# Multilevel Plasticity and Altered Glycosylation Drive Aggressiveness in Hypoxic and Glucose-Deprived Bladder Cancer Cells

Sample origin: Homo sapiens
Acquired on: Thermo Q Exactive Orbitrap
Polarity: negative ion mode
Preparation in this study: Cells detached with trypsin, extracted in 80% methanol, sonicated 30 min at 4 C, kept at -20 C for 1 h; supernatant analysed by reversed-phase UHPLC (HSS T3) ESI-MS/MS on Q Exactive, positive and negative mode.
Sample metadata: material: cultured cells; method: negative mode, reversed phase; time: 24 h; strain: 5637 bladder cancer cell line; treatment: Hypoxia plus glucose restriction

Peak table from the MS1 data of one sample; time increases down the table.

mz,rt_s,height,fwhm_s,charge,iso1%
169.0866,1044,6.4e4,36,-,-
96.9645,1046,1.1e5,42,-,-
259.9341,1046,7.6e4,48,-,-
263.8663,1046,6.5e4,17,-,-
322.8639,1047,6.3e4,13,-,-
176.9789,1047,6.0e4,26,-,-
80.9738,1052,6.0e4,13,-,-
214.8632,1053,7.9e4,13,-,-
165.0404,1053,7.1e4,9,-,-
269.8332,1053,6.7e4,36,-,-
178.9650,1055,4.9e5,20,-,-
150.9717,1055,1.9e5,33,-,-
174.9427,1055,1.5e5,22,-,-
96.9538,1055,9.9e4,32,-,-
190.9139,1055,9.5e4,29,-,-
146.9281,1055,9.1e4,30,-,-
150.9885,1055,8.8e4,23,-,-
174.9636,1055,8.1e4,56,-,-
207.9412,1055,7.3e4,25,-,-
224.8908,1055,6.6e4,13,-,-
483.8078,1055,6.2e4,24,-,-
277.9045,1055,6.1e4,17,-,-
276.8978,1055,5.8e4,16,-,-
146.9442,1055,5.7e4,12,-,-
242.9084,1056,6.9e4,11,-,-
150.9939,1057,1.7e5,15,-,-
174.9702,1057,1.4e5,15,-,-
207.9489,1057,1.3e5,41,-,-
96.9650,1057,9.4e4,8,-,-
308.8993,1057,7.1e4,22,-,-
178.9917,1059,4.9e5,11,-,-
150.9920,1059,2.0e5,28,-,-
174.9677,1059,1.5e5,13,-,-
207.9467,1059,1.3e5,11,-,-
150.9761,1059,1.1e5,30,-,-
146.9482,1059,9.6e4,26,-,-
190.9434,1059,9.5e4,41,-,-
214.8984,1059,7.7e4,22,-,-
178.9618,1060,2.8e5,8,-,-
246.8647,1060,5.7e4,24,-,-
435.8214,1060,5.6e4,13,-,-
445.8135,1061,8.5e4,29,-,-
92.9190,1063,6.7e4,33,-,-
186.8642,1063,6.2e4,9,-,-
197.8861,1064,7.9e4,9,-,-
482.8128,1065,6.5e4,9,-,-
118.9654,1067,5.6e4,30,-,-
178.9122,1068,7.0e4,13,-,-
242.9173,1068,6.1e4,11,-,-
469.7989,1069,7.0e4,15,-,-
135.9013,1069,6.9e4,15,-,-
193.9105,1071,7.0e4,20,-,-
288.8072,1071,6.4e4,21,-,-
285.8781,1071,5.8e4,7,-,-
179.0035,1072,9.7e4,36,-,-
161.0451,1072,5.3e4,15,-,-
